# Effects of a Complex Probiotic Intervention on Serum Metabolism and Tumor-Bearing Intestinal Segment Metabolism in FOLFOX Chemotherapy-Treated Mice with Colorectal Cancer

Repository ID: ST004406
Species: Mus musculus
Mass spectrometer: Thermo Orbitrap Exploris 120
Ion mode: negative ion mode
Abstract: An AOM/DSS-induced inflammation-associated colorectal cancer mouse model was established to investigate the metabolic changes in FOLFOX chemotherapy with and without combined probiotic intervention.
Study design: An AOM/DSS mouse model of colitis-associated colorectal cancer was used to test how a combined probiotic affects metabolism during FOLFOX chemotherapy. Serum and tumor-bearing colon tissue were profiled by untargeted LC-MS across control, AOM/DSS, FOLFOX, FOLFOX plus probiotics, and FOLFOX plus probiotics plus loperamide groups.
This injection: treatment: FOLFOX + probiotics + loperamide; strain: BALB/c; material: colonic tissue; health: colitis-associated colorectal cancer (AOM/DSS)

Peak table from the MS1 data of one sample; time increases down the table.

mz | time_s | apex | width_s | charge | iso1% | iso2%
563.248 | 107 | 4.2e5 | 3 | - | - | -
654.322 | 107 | 4.2e5 | 4 | - | - | -
388.178 | 107 | 4.0e5 | 6 | - | - | -
526.293 | 107 | 4.0e5 | 5 | - | - | -
970.523 | 107 | 3.8e5 | 3 | - | - | -
486.297 | 107 | 3.7e5 | 4 | - | - | -
867.537 | 107 | 3.6e5 | 3 | - | - | -
725.397 | 107 | 3.4e5 | 3 | - | - | -
520.255 | 107 | 3.0e5 | 3 | - | - | -
454.118 | 107 | 2.4e5 | 13 | - | - | -
740.369 | 107 | 2.3e5 | 3 | - | - | -
272.095 | 107 | 2.2e5 | 3 | - | - | -
187.040 | 107 | 2.0e5 | 8 | - | - | -
101.019 | 107 | 1.9e5 | 11 | - | - | -
367.098 | 107 | 1.5e5 | 23 | - | - | -
98.506 | 108 | 8.9e5 | 3 | - | - | -
210.016 | 108 | 6.8e5 | 9 | - | - | -
544.299 | 108 | 6.4e5 | 4 | - | - | -
967.548 | 108 | 6.1e5 | 3 | 1 | 61 | -
581.319 | 108 | 5.2e5 | 4 | - | - | -
98.171 | 108 | 4.8e5 | 3 | - | - | -
913.574 | 108 | 4.2e5 | 3 | 1 | 64 | -
488.089 | 108 | 4.0e5 | 14 | - | - | -
560.273 | 108 | 3.5e5 | 4 | - | - | -
630.384 | 108 | 3.3e5 | 3 | - | - | -
693.380 | 108 | 3.3e5 | 3 | - | - | -
525.294 | 108 | 3.3e5 | 3 | - | - | -
983.521 | 108 | 3.2e5 | 3 | 1 | 55 | -
158.060 | 108 | 2.8e5 | 31 | - | - | -
103.039 | 108 | 2.7e5 | 8 | - | - | -
986.495 | 108 | 2.6e5 | 4 | - | - | -
328.160 | 108 | 2.5e5 | 5 | 2 | 47 | -
294.178 | 108 | 2.2e5 | 24 | - | - | -
943.502 | 108 | 1.9e5 | 3 | - | - | -
666.359 | 108 | 1.9e5 | 3 | - | - | -
286.103 | 108 | 1.8e5 | 3 | - | - | -
356.170 | 108 | 1.7e5 | 16 | - | - | -
383.075 | 108 | 1.3e5 | 6 | - | - | -
269.247 | 108 | 1.3e5 | 21 | - | - | -
259.012 | 108 | 1.3e5 | 7 | - | - | -
247.111 | 109 | 1.4e6 | 3 | - | - | -
450.297 | 109 | 7.8e5 | 4 | 1 | 25 | -
588.214 | 109 | 5.3e5 | 4 | - | - | -
226.082 | 109 | 4.4e5 | 4 | - | - | -
243.134 | 109 | 4.3e5 | 3 | - | - | -
284.266 | 109 | 4.2e5 | 46 | - | - | -
554.301 | 109 | 3.9e5 | 3 | - | - | -
1033.615 | 109 | 3.6e5 | 3 | - | - | -
95.025 | 109 | 3.6e5 | 27 | - | - | -
423.153 | 109 | 3.2e5 | 4 | - | - | -
999.567 | 109 | 2.5e5 | 3 | - | - | -
171.056 | 109 | 2.4e5 | 22 | - | - | -
148.040 | 109 | 2.1e5 | 19 | - | - | -
980.601 | 109 | 2.0e5 | 3 | - | - | -
119.016 | 109 | 1.9e5 | 23 | - | - | -
766.534 | 109 | 1.9e5 | 9 | - | - | -
360.158 | 109 | 1.8e5 | 3 | - | - | -
209.044 | 109 | 1.5e5 | 17 | - | - | -
221.154 | 109 | 1.4e5 | 17 | - | - | -
612.258 | 109 | 1.2e6 | 3 | 1 | 32 | -
599.259 | 109 | 1.2e6 | 4 | 1 | 33 | -
615.233 | 109 | 8.9e5 | 4 | 1 | 36 | -
1051.552 | 109 | 8.6e5 | 3 | 1 | 49 | -
79.957 | 109 | 7.5e5 | 46 | - | - | -
871.528 | 109 | 7.3e5 | 3 | 1 | 45 | -
572.240 | 109 | 7.0e5 | 4 | 1 | 34 | 41
1009.612 | 109 | 7.0e5 | 3 | - | - | -
1067.527 | 109 | 6.6e5 | 3 | 1 | 58 | -
88.004 | 109 | 6.3e5 | 34 | - | - | -
144.030 | 109 | 6.2e5 | 38 | - | - | -
275.022 | 109 | 5.4e5 | 5 | - | - | -
203.022 | 109 | 4.6e5 | 22 | - | - | -
515.245 | 109 | 4.3e5 | 3 | - | - | -
975.570 | 109 | 3.9e5 | 3 | - | - | -
190.017 | 109 | 3.8e5 | 5 | - | - | -
530.300 | 109 | 3.7e5 | 3 | - | - | -
128.572 | 109 | 3.5e5 | 3 | - | - | -
536.262 | 109 | 3.4e5 | 3 | - | - | -
590.211 | 109 | 2.9e5 | 3 | - | - | -
552.236 | 109 | 2.6e5 | 3 | - | - | -
86.024 | 109 | 2.5e5 | 21 | - | - | -
656.294 | 109 | 2.1e5 | 3 | - | - | -
112.040 | 109 | 1.9e5 | 30 | - | - | -
641.088 | 109 | 1.8e5 | 18 | - | - | -
219.174 | 109 | 1.8e5 | 44 | - | - | -
236.104 | 109 | 1.7e5 | 24 | - | - | -
308.000 | 109 | 1.5e5 | 31 | - | - | -
158.988 | 109 | 1.5e5 | 28 | - | - | -
120.020 | 109 | 1.3e5 | 40 | - | - | -
452.102 | 109 | 1.3e5 | 6 | - | - | -
100.004 | 110 | 1.3e6 | 40 | - | - | -
293.175 | 110 | 1.1e6 | 34 | - | - | -
478.292 | 110 | 8.1e5 | 4 | - | - | -
92.726 | 110 | 4.8e5 | 3 | - | - | -
856.506 | 110 | 4.2e5 | 4 | - | - | -
95.280 | 110 | 4.1e5 | 3 | - | - | -
499.276 | 110 | 3.5e5 | 3 | - | - | -
104.034 | 110 | 3.1e5 | 14 | - | - | -
855.498 | 110 | 3.1e5 | 4 | - | - | -
407.278 | 110 | 2.9e5 | 12 | - | - | -
